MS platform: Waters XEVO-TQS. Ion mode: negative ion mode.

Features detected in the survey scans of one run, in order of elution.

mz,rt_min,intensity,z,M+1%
297.034,3.64,7.6e5,-,-
255.157,3.67,1.2e6,-,-
172.680,3.67,1.2e6,-,-
126.829,3.67,1.0e6,-,-
744.685,3.67,7.0e5,-,-
325.015,3.70,2.6e6,-,-
136.115,3.70,2.0e6,-,-
255.285,3.70,1.6e6,-,-
195.093,3.70,1.5e6,-,-
94.617,3.74,1.3e6,-,-
219.106,3.74,1.1e6,-,-
255.541,3.74,7.1e5,-,-
194.517,3.77,1.2e6,-,-
296.906,3.81,1.1e6,-,-
218.850,3.81,1.1e6,-,-
228.327,3.84,1.5e6,-,-
195.285,3.84,9.1e5,-,-
219.234,3.87,1.4e6,-,-
135.923,3.87,1.2e6,-,-
172.552,3.87,9.8e5,-,-
283.011,3.87,9.1e5,-,-
310.608,3.87,7.0e5,-,-
60.610,3.91,1.2e6,-,-
135.795,3.91,1.1e6,-,-
60.674,3.94,1.8e6,-,-
194.581,3.94,1.4e6,-,-
297.162,3.94,1.3e6,-,-
232.874,3.94,1.1e6,-,-
146.937,3.98,4.8e6,-,-
325.527,3.98,1.5e6,-,-
219.170,3.98,1.5e6,-,-
147.386,3.98,1.1e6,-,-
173.193,4.01,1.9e6,-,-
713.059,4.01,1.8e6,-,-
195.157,4.01,1.5e6,-,-
311.248,4.01,1.4e6,-,-
297.226,4.01,1.3e6,-,-
190.803,4.01,1.3e6,-,-
255.349,4.01,1.1e6,-,-
233.130,4.04,1.5e6,-,-
228.455,4.04,8.4e5,-,-
324.951,4.08,2.6e6,-,-
172.937,4.08,2.1e6,-,-
172.873,4.08,1.2e6,-,-
135.731,4.11,1.4e6,-,-
255.541,4.11,1.4e6,-,-
190.867,4.11,1.2e6,-,-
338.973,4.11,1.0e6,-,-
135.859,4.15,1.5e6,-,-
310.800,4.18,1.7e6,-,-
94.489,4.18,1.3e6,-,-
194.517,4.18,1.2e6,-,-
283.203,4.18,1.0e6,-,-
233.194,4.18,6.7e5,-,-
297.098,4.21,1.9e6,-,-
191.059,4.21,1.6e6,-,-
212.895,4.21,1.4e6,-,-
95.257,4.25,1.7e6,-,-
136.243,4.25,1.1e6,-,-
227.943,4.28,3.0e6,-,-
194.645,4.28,2.0e6,-,-
219.170,4.28,1.1e6,-,-
232.553,4.28,9.4e5,-,-
311.376,4.32,1.0e6,-,-
135.923,4.35,1.1e6,-,-
254.837,4.38,1.9e6,-,-
324.630,4.38,1.3e6,-,-
126.957,4.38,1.0e6,-,-
255.221,4.42,1.3e6,-,-
60.866,4.42,1.1e6,-,-
207.132,4.42,1.0e6,-,-
61.122,4.45,1.5e6,-,-
325.527,4.45,1.4e6,-,-
173.129,4.45,1.0e6,-,-
310.736,4.49,1.9e6,-,-
146.425,4.49,1.6e6,-,-
219.106,4.52,1.8e6,-,-
61.443,4.52,1.8e6,-,-
228.199,4.55,4.9e6,-,-
227.815,4.55,3.5e6,-,-
94.745,4.55,2.4e6,-,-
135.667,4.55,1.9e6,-,-
233.002,4.55,1.6e6,-,-
60.930,4.55,1.4e6,-,-
212.767,4.55,1.1e6,-,-
297.034,4.59,1.1e6,-,-
126.701,4.62,3.0e6,-,-
311.248,4.62,1.8e6,-,-
61.251,4.62,1.5e6,-,-
254.837,4.62,1.4e6,-,-
212.703,4.62,1.4e6,-,-
282.755,4.66,8.5e5,-,-
172.680,4.69,1.4e6,-,-
212.639,4.69,1.3e6,-,-
148.218,4.69,1.2e6,-,-
262.841,4.72,3.1e6,-,-
268.860,4.72,2.7e6,-,-
172.745,4.72,1.8e6,-,-
219.362,4.72,1.8e6,-,-
61.186,4.72,1.6e6,-,-
